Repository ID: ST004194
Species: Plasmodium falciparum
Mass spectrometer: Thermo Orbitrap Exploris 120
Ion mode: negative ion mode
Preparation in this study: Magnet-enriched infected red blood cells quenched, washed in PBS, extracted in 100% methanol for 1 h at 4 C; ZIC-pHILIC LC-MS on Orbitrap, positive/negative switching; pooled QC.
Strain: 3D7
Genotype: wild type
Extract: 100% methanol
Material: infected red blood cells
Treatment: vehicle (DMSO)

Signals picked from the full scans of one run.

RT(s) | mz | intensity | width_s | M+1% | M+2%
634 | 611.366 | 9.2e4 | 9 | - | -
634 | 400.032 | 6.5e4 | 13 | - | -
635 | 373.209 | 4.4e5 | 15 | - | -
635 | 683.435 | 2.1e5 | 10 | 40 | -
635 | 211.084 | 1.4e5 | 15 | - | -
635 | 533.106 | 1.0e5 | 12 | - | -
635 | 469.064 | 7.3e4 | 13 | - | -
635 | 493.087 | 9.3e4 | 12 | - | -
636 | 412.032 | 7.0e5 | 12 | 13 | -
636 | 555.088 | 1.3e5 | 11 | - | -
636 | 430.042 | 8.3e4 | 15 | - | -
636 | 567.270 | 8.1e4 | 13 | - | -
636 | 587.231 | 7.4e4 | 17 | - | -
636 | 561.253 | 7.0e4 | 11 | - | -
637 | 713.474 | 2.6e5 | 15 | 51 | -
637 | 172.958 | 1.3e5 | 14 | - | -
637 | 218.078 | 8.1e4 | 14 | - | -
638 | 617.356 | 2.6e5 | 24 | - | -
638 | 682.193 | 1.2e5 | 12 | - | -
638 | 374.213 | 8.1e4 | 15 | - | -
638 | 410.027 | 8.1e4 | 15 | - | -
639 | 448.230 | 1.1e5 | 33 | - | -
639 | 203.056 | 7.6e4 | 6 | - | -
640 | 685.069 | 1.4e5 | 10 | - | -
640 | 195.045 | 7.9e4 | 8 | - | -
640 | 336.168 | 7.8e4 | 12 | - | -
641 | 171.006 | 2.4e5 | 11 | - | -
641 | 795.434 | 1.8e5 | 11 | 56 | -
641 | 175.061 | 1.1e5 | 23 | - | -
642 | 318.096 | 3.8e5 | 10 | 9 | -
642 | 516.331 | 2.3e5 | 18 | - | -
642 | 423.030 | 2.2e5 | 17 | - | -
642 | 490.306 | 2.0e5 | 16 | - | -
642 | 745.514 | 9.2e4 | 15 | 46 | -
642 | 245.089 | 8.8e4 | 15 | - | -
642 | 617.376 | 6.6e4 | 26 | - | -
642 | 197.022 | 6.2e4 | 9 | - | -
642 | 132.868 | 6.2e4 | 13 | - | -
642 | 100.986 | 6.1e4 | 22 | - | -
643 | 369.121 | 1.7e5 | 9 | - | -
643 | 363.023 | 1.4e5 | 12 | - | -
643 | 256.095 | 1.0e5 | 10 | - | -
643 | 653.185 | 1.0e5 | 6 | - | -
643 | 473.310 | 6.9e4 | 16 | - | -
643 | 351.177 | 6.9e4 | 7 | - | -
643 | 243.046 | 6.5e4 | 6 | - | -
644 | 647.387 | 1.9e5 | 15 | 31 | -
644 | 438.175 | 1.2e5 | 6 | - | -
644 | 428.179 | 1.1e5 | 12 | - | -
644 | 844.181 | 8.9e4 | 9 | - | -
644 | 340.126 | 8.5e4 | 13 | - | -
644 | 410.124 | 6.1e4 | 18 | - | -
645 | 475.255 | 5.0e5 | 9 | 27 | -
645 | 121.029 | 4.0e5 | 89 | - | -
645 | 203.054 | 3.9e5 | 10 | - | -
645 | 392.160 | 2.4e5 | 10 | - | -
645 | 257.078 | 1.2e5 | 13 | - | -
645 | 279.049 | 1.1e5 | 8 | - | -
645 | 181.066 | 8.9e4 | 16 | - | -
645 | 93.020 | 7.4e4 | 6 | - | -
645 | 221.052 | 6.6e4 | 10 | - | -
645 | 283.256 | 6.5e4 | 11 | - | -
645 | 217.072 | 6.3e4 | 24 | - | -
645 | 310.114 | 6.1e4 | 8 | - | -
646 | 218.067 | 3.7e5 | 12 | 10 | -
646 | 377.130 | 1.7e5 | 12 | - | -
646 | 563.180 | 1.1e5 | 6 | - | -
646 | 385.132 | 9.6e4 | 7 | - | -
646 | 244.067 | 4.5e5 | 14 | - | -
646 | 195.057 | 1.1e5 | 14 | - | -
646 | 495.185 | 9.4e4 | 13 | - | -
646 | 363.151 | 9.0e4 | 10 | - | -
646 | 263.994 | 8.8e4 | 14 | - | -
646 | 419.203 | 7.1e4 | 16 | - | -
646 | 209.067 | 7.1e4 | 10 | - | -
647 | 474.282 | 3.0e5 | 13 | - | -
647 | 510.138 | 2.0e5 | 11 | 21 | -
647 | 289.068 | 1.9e5 | 15 | - | -
647 | 285.045 | 1.5e5 | 15 | - | -
647 | 350.040 | 1.3e5 | 15 | - | -
647 | 139.007 | 1.1e5 | 19 | - | -
647 | 461.259 | 8.8e4 | 12 | - | -
647 | 346.114 | 7.9e4 | 14 | - | -
647 | 362.120 | 6.5e4 | 11 | - | -
647 | 447.227 | 6.3e4 | 12 | - | -
648 | 305.216 | 4.9e5 | 33 | - | -
648 | 302.099 | 3.8e5 | 11 | 14 | -
648 | 539.146 | 1.2e5 | 15 | - | -
648 | 510.125 | 1.1e5 | 10 | - | -
648 | 347.119 | 9.6e4 | 14 | - | -
648 | 518.168 | 7.6e4 | 6 | - | -
648 | 657.111 | 6.7e4 | 13 | - | -
648 | 215.056 | 6.6e4 | 36 | - | -
649 | 384.119 | 3.5e5 | 11 | - | -
649 | 163.061 | 2.4e5 | 18 | - | -
649 | 103.999 | 1.7e5 | 73 | - | -
649 | 657.126 | 1.5e5 | 14 | - | -
649 | 344.032 | 9.7e4 | 17 | - | -
649 | 274.104 | 7.5e4 | 14 | - | -
649 | 245.043 | 7.0e4 | 7 | - | -
649 | 501.310 | 6.7e4 | 9 | - | -
650 | 487.295 | 5.0e5 | 14 | 24 | -
650 | 355.105 | 4.7e5 | 13 | 14 | -
650 | 758.413 | 1.8e5 | 13 | 33 | -
650 | 195.055 | 1.7e5 | 6 | - | -
650 | 984.581 | 1.6e5 | 14 | 68 | -
650 | 651.117 | 1.1e5 | 10 | - | -
650 | 344.023 | 9.8e4 | 12 | - | -
650 | 556.139 | 9.3e4 | 11 | - | -
650 | 846.231 | 8.9e4 | 11 | - | -
650 | 70.572 | 6.4e4 | 10 | - | -
651 | 306.066 | 4.8e5 | 17 | - | -
651 | 517.164 | 3.5e5 | 15 | - | -
651 | 170.997 | 2.8e5 | 45 | - | -
651 | 76.970 | 2.6e5 | 108 | - | -
651 | 824.249 | 2.3e5 | 12 | 40 | -
651 | 354.109 | 1.3e5 | 12 | - | -
651 | 195.033 | 6.5e4 | 16 | - | -
652 | 304.061 | 5.5e5 | 13 | 12 | 30
652 | 288.066 | 2.2e5 | 14 | - | -
652 | 292.203 | 1.9e5 | 28 | - | -
652 | 259.057 | 1.7e5 | 11 | - | -
652 | 969.186 | 9.3e4 | 13 | - | -
652 | 964.207 | 8.3e4 | 11 | - | -
652 | 93.020 | 7.1e4 | 13 | - | -
652 | 362.103 | 6.2e4 | 12 | - | -
653 | 272.089 | 6.8e5 | 15 | 15 | -
653 | 307.075 | 5.6e5 | 16 | - | -
653 | 321.087 | 4.0e5 | 15 | - | -
653 | 920.245 | 3.7e5 | 9 | - | -
653 | 635.130 | 1.8e5 | 12 | 38 | -
653 | 404.053 | 1.3e5 | 15 | - | -
653 | 612.300 | 1.2e5 | 12 | - | -
653 | 496.241 | 1.2e5 | 17 | - | -
653 | 265.148 | 1.1e5 | 21 | - | -
653 | 254.078 | 9.3e4 | 12 | - | -
653 | 496.141 | 9.0e4 | 13 | - | -
653 | 96.977 | 8.3e4 | 43 | - | -
653 | 433.150 | 7.9e4 | 9 | - | -
653 | 251.071 | 7.8e4 | 15 | - | -
653 | 207.068 | 7.4e4 | 14 | - | -
653 | 651.106 | 6.6e4 | 12 | - | -
653 | 931.235 | 6.5e4 | 7 | - | -
654 | 406.002 | 7.1e5 | 5 | 9 | -
654 | 280.997 | 5.2e5 | 6 | - | -
654 | 338.066 | 2.0e5 | 15 | - | -
654 | 942.228 | 1.9e5 | 11 | - | -
654 | 611.145 | 1.8e5 | 9 | 21 | -
654 | 354.061 | 1.7e5 | 8 | - | -
654 | 428.215 | 1.7e5 | 13 | - | -
654 | 666.072 | 1.6e5 | 10 | - | -
654 | 325.991 | 1.4e5 | 7 | - | -
654 | 628.171 | 8.2e4 | 12 | - | -
654 | 76.520 | 6.7e4 | 11 | - | -
654 | 262.087 | 6.1e4 | 13 | - | -
655 | 429.142 | 2.5e5 | 16 | 16 | -
655 | 329.062 | 1.3e5 | 16 | - | -
655 | 306.058 | 1.2e5 | 10 | - | -
655 | 306.098 | 9.1e4 | 16 | - | -
655 | 404.044 | 7.5e4 | 13 | - | -
655 | 428.146 | 7.1e4 | 13 | - | -
655 | 371.066 | 6.5e4 | 15 | - | -
655 | 210.088 | 6.4e4 | 9 | - | -
655 | 187.072 | 6.3e4 | 13 | - | -
656 | 306.064 | 5.2e5 | 11 | - | -
656 | 584.268 | 3.9e5 | 14 | 31 | -
656 | 598.284 | 2.9e5 | 13 | 27 | -
656 | 306.091 | 2.5e5 | 9 | - | -
656 | 921.247 | 1.7e5 | 9 | - | -
656 | 328.046 | 1.4e5 | 15 | - | -
656 | 402.199 | 1.3e5 | 13 | - | -
656 | 518.159 | 1.2e5 | 8 | - | -
656 | 337.044 | 9.0e4 | 11 | - | -
656 | 330.054 | 6.8e4 | 13 | - | -
656 | 683.399 | 6.3e4 | 8 | - | -
656 | 152.535 | 4.9e5 | 14 | - | -
656 | 568.156 | 1.6e5 | 6 | - | -
656 | 273.028 | 1.2e5 | 10 | - | -
656 | 261.063 | 1.1e5 | 5 | - | -
656 | 261.080 | 9.7e4 | 8 | - | -
656 | 401.016 | 8.8e4 | 11 | - | -
656 | 468.129 | 6.5e4 | 13 | - | -
657 | 243.062 | 4.0e5 | 11 | - | -
657 | 593.163 | 1.9e5 | 16 | - | -
657 | 306.095 | 1.1e5 | 13 | - | -
657 | 571.237 | 1.0e5 | 11 | - | -
657 | 93.021 | 7.8e4 | 6 | - | -
657 | 403.060 | 7.6e4 | 13 | - | -
657 | 348.105 | 6.2e4 | 8 | - | -
658 | 118.051 | 3.7e5 | 4 | - | -
658 | 713.410 | 1.4e5 | 7 | - | -
658 | 248.078 | 1.3e5 | 10 | - | -
658 | 818.210 | 1.3e5 | 6 | - | -
658 | 262.070 | 8.5e4 | 9 | - | -
659 | 796.227 | 5.8e5 | 6 | 36 | 11
659 | 382.101 | 2.4e5 | 23 | - | -
660 | 979.293 | 2.0e5 | 5 | 34 | -
660 | 211.076 | 1.3e5 | 17 | - | -
660 | 261.064 | 1.2e5 | 8 | - | -
660 | 125.899 | 9.5e4 | 11 | - | -
660 | 127.897 | 6.5e4 | 13 | - | -
661 | 123.902 | 4.9e5 | 9 | - | -
661 | 511.125 | 2.4e5 | 7 | - | -
661 | 125.900 | 1.9e5 | 8 | - | -
661 | 300.130 | 1.5e5 | 7 | - | -
661 | 369.121 | 1.3e5 | 11 | - | -
661 | 423.152 | 1.2e5 | 14 | - | -
661 | 598.381 | 1.1e5 | 5 | - | -
661 | 698.398 | 9.0e4 | 8 | - | -
661 | 131.046 | 6.8e4 | 16 | - | -
662 | 130.051 | 5.6e5 | 12 | - | -
662 | 672.209 | 2.1e5 | 6 | - | -
662 | 855.275 | 1.7e5 | 5 | 29 | -
662 | 250.093 | 1.4e5 | 12 | - | -
662 | 694.191 | 1.0e5 | 5 | - | -
662 | 349.120 | 8.2e4 | 8 | - | -
662 | 449.107 | 6.8e4 | 7 | - | -
663 | 136.863 | 1.3e5 | 5 | - | -
663 | 313.117 | 7.3e4 | 5 | - | -
664 | 132.868 | 6.2e5 | 5 | - | -
664 | 280.036 | 4.6e5 | 9 | - | -
664 | 548.191 | 3.6e5 | 8 | 15 | -
664 | 298.114 | 2.9e5 | 6 | - | -
664 | 313.128 | 2.6e5 | 8 | - | -
664 | 314.136 | 1.2e5 | 14 | - | -
664 | 310.114 | 7.2e4 | 5 | - | -
664 | 469.145 | 6.8e4 | 8 | - | -
665 | 365.125 | 1.3e5 | 8 | - | -
665 | 731.257 | 1.2e5 | 6 | - | -
665 | 728.254 | 1.1e5 | 7 | - | -
666 | 122.985 | 2.1e5 | 12 | - | -
666 | 225.065 | 1.1e5 | 13 | - | -
666 | 95.962 | 9.7e4 | 10 | - | -
666 | 496.194 | 9.4e4 | 7 | - | -
666 | 587.231 | 5.7e5 | 5 | 36 | 41
666 | 427.126 | 3.4e5 | 12 | 19 | -
666 | 586.165 | 1.2e5 | 8 | - | -
666 | 242.080 | 1.0e5 | 12 | - | -
666 | 138.860 | 6.8e4 | 5 | - | -
667 | 196.811 | 6.3e5 | 6 | - | -
667 | 130.062 | 4.4e5 | 15 | - | -
667 | 430.160 | 3.1e5 | 11 | - | -
667 | 153.869 | 1.9e5 | 7 | - | -
667 | 174.840 | 1.3e5 | 5 | - | -
667 | 398.099 | 1.1e5 | 12 | - | -
667 | 181.839 | 1.0e5 | 8 | - | -
667 | 172.842 | 9.4e4 | 6 | - | -
667 | 294.051 | 9.2e4 | 7 | - | -
667 | 426.130 | 8.3e4 | 7 | - | -
667 | 296.013 | 7.7e4 | 7 | - | -
667 | 247.059 | 7.0e4 | 18 | - | -
668 | 401.101 | 4.4e5 | 8 | 12 | 35
668 | 584.168 | 3.4e5 | 8 | - | -
668 | 532.171 | 2.2e5 | 9 | - | -
668 | 764.232 | 1.5e5 | 5 | - | -
668 | 581.165 | 1.3e5 | 7 | - | -
668 | 767.234 | 1.2e5 | 6 | - | -
668 | 487.276 | 9.1e4 | 7 | - | -
668 | 152.012 | 7.4e4 | 14 | - | -
668 | 459.061 | 6.9e4 | 6 | - | -
668 | 111.009 | 6.3e4 | 20 | - | -
669 | 110.985 | 4.1e5 | 14 | - | -
669 | 620.145 | 1.3e5 | 6 | - | -
669 | 622.142 | 1.1e5 | 5 | - | -
669 | 715.237 | 8.9e4 | 9 | - | -
669 | 534.168 | 8.6e4 | 5 | - | -
669 | 242.052 | 7.4e4 | 10 | - | -
669 | 185.093 | 6.3e4 | 16 | - | -
670 | 132.900 | 4.4e5 | 6 | - | -
670 | 137.892 | 3.2e5 | 8 | - | -
670 | 158.847 | 3.2e5 | 4 | - | -
670 | 197.813 | 2.6e5 | 5 | - | -
670 | 197.802 | 1.8e5 | 5 | - | -
670 | 246.069 | 1.1e5 | 14 | - | -
670 | 431.163 | 9.0e4 | 7 | - | -
670 | 161.842 | 7.9e4 | 8 | - | -
670 | 480.174 | 7.0e4 | 6 | - | -
671 | 171.832 | 4.2e5 | 12 | - | -
671 | 548.155 | 4.1e5 | 9 | - | -
671 | 200.056 | 1.7e5 | 16 | - | -
671 | 154.933 | 8.6e4 | 7 | - | -
671 | 733.218 | 7.3e4 | 8 | - | -
671 | 613.226 | 7.3e4 | 12 | - | -
671 | 229.083 | 7.2e4 | 15 | - | -
671 | 688.188 | 6.8e4 | 7 | - | -
672 | 134.865 | 5.9e5 | 38 | - | -
672 | 366.109 | 2.2e5 | 12 | - | -
672 | 731.221 | 2.1e5 | 8 | - | -
672 | 306.050 | 1.6e5 | 15 | - | -
672 | 679.224 | 1.3e5 | 6 | - | -
672 | 274.141 | 1.3e5 | 15 | - | -
672 | 291.049 | 1.3e5 | 5 | - | -
672 | 413.215 | 1.0e5 | 14 | - | -
672 | 437.078 | 7.6e4 | 6 | - | -
672 | 914.287 | 6.1e4 | 6 | - | -
673 | 136.863 | 3.1e5 | 19 | - | -
673 | 197.055 | 1.6e5 | 22 | - | -
673 | 550.152 | 1.2e5 | 11 | - | -
673 | 365.089 | 1.2e5 | 9 | - | -
673 | 695.244 | 1.0e5 | 8 | - | -
673 | 202.072 | 9.6e4 | 13 | - | -
673 | 878.274 | 8.1e4 | 5 | - | -
673 | 194.046 | 7.8e4 | 5 | - | -
673 | 512.178 | 7.6e4 | 6 | - | -
673 | 138.860 | 7.4e4 | 6 | - | -
673 | 505.122 | 6.8e4 | 12 | - | -
673 | 473.239 | 6.8e4 | 14 | - | -
673 | 247.082 | 6.8e4 | 17 | - | -
674 | 326.109 | 4.7e5 | 14 | 12 | -
674 | 179.056 | 3.9e5 | 35 | - | -
674 | 387.070 | 1.3e5 | 12 | - | -
674 | 189.077 | 1.2e5 | 24 | - | -
674 | 229.108 | 1.1e5 | 33 | - | -
674 | 570.137 | 1.1e5 | 10 | - | -
674 | 549.158 | 1.0e5 | 8 | - | -
674 | 842.298 | 1.0e5 | 7 | - | -
674 | 195.057 | 8.9e4 | 10 | - | -
674 | 168.029 | 7.5e4 | 10 | - | -
674 | 148.053 | 7.4e4 | 10 | - | -
674 | 299.259 | 6.9e4 | 13 | - | -
674 | 221.036 | 6.8e4 | 10 | - | -
674 | 643.247 | 6.6e4 | 9 | - | -
675 | 487.287 | 3.2e5 | 30 | - | -
675 | 659.231 | 3.2e5 | 8 | - | -
675 | 321.130 | 2.5e5 | 15 | - | -
675 | 598.381 | 2.4e5 | 8 | 36 | -
675 | 129.056 | 1.5e5 | 15 | - | -
675 | 681.216 | 7.4e4 | 7 | - | -
675 | 215.056 | 6.6e4 | 6 | - | -
676 | 79.276 | 5.5e5 | 10 | - | -
676 | 491.309 | 5.3e5 | 41 | 16 | -
676 | 146.051 | 2.0e5 | 11 | - | -
676 | 293.099 | 1.4e5 | 7 | - | -
676 | 489.280 | 1.1e5 | 14 | - | -
676 | 146.056 | 7.2e4 | 10 | - | -
676 | 155.065 | 7.1e4 | 11 | - | -
677 | 304.115 | 6.1e5 | 26 | 15 | -
677 | 173.045 | 3.6e5 | 30 | - | -
677 | 191.056 | 3.0e5 | 28 | - | -
677 | 147.043 | 2.1e5 | 13 | - | -
677 | 476.165 | 1.6e5 | 8 | - | -
677 | 609.088 | 1.5e5 | 11 | - | -
677 | 616.198 | 1.4e5 | 11 | - | -
677 | 331.046 | 1.2e5 | 6 | - | -
677 | 273.038 | 1.1e5 | 13 | - | -
677 | 248.046 | 7.4e4 | 11 | - | -
677 | 792.155 | 6.9e4 | 6 | - | -
677 | 299.025 | 6.6e4 | 15 | - | -
677 | 216.051 | 6.4e4 | 20 | - | -
677 | 386.130 | 2.4e5 | 15 | - | -
677 | 824.551 | 2.3e5 | 11 | 46 | -
677 | 206.001 | 2.3e5 | 13 | - | -
677 | 205.072 | 1.9e5 | 28 | - | -
677 | 498.147 | 1.6e5 | 6 | - | -
677 | 315.069 | 1.3e5 | 14 | - | -
677 | 84.009 | 1.2e5 | 36 | - | -
677 | 225.062 | 1.2e5 | 14 | - | -
677 | 309.171 | 1.1e5 | 36 | - | -
677 | 217.072 | 9.7e4 | 34 | - | -
677 | 283.030 | 9.3e4 | 25 | - | -
677 | 649.377 | 8.5e4 | 19 | - | -
677 | 661.395 | 8.5e4 | 26 | - | -
677 | 503.301 | 6.4e4 | 18 | - | -
677 | 135.971 | 6.3e4 | 10 | - | -
677 | 789.548 | 6.1e4 | 6 | - | -
678 | 417.163 | 4.3e5 | 12 | 24 | -
678 | 331.150 | 4.1e5 | 17 | - | -
678 | 215.024 | 2.0e5 | 18 | - | -
678 | 245.043 | 1.9e5 | 11 | - | -
678 | 272.054 | 1.6e5 | 11 | - | -
678 | 357.134 | 1.3e5 | 10 | - | -
678 | 428.027 | 1.3e5 | 12 | - | -
678 | 389.270 | 1.0e5 | 28 | - | -
678 | 286.105 | 9.5e4 | 14 | - | -
678 | 96.977 | 7.3e4 | 11 | - | -
678 | 817.220 | 6.7e4 | 9 | - | -
679 | 265.083 | 5.6e5 | 12 | 16 | -
679 | 146.050 | 5.3e5 | 12 | - | -
679 | 242.151 | 4.1e5 | 19 | - | -
679 | 272.089 | 3.1e5 | 11 | - | -
679 | 433.131 | 2.3e5 | 10 | - | -
679 | 158.847 | 2.1e5 | 5 | - | -
679 | 221.155 | 1.9e5 | 15 | - | -
679 | 501.126 | 1.7e5 | 8 | - | -
679 | 265.148 | 1.5e5 | 21 | - | -
679 | 308.099 | 1.3e5 | 13 | - | -
679 | 648.383 | 9.4e4 | 18 | - | -
679 | 168.030 | 9.3e4 | 8 | - | -
679 | 306.219 | 8.7e4 | 25 | - | -
679 | 203.992 | 7.9e4 | 6 | - | -
679 | 93.021 | 7.8e4 | 30 | - | -
679 | 332.048 | 7.2e4 | 7 | - | -
679 | 103.059 | 7.1e4 | 5 | - | -
680 | 217.037 | 5.3e5 | 25 | - | -
680 | 717.477 | 4.6e5 | 26 | - | -
680 | 146.049 | 4.6e5 | 11 | - | -
680 | 634.154 | 2.0e5 | 9 | - | -
680 | 337.063 | 1.6e5 | 8 | - | -
680 | 939.642 | 1.4e5 | 22 | 73 | -
680 | 595.058 | 1.0e5 | 11 | - | -
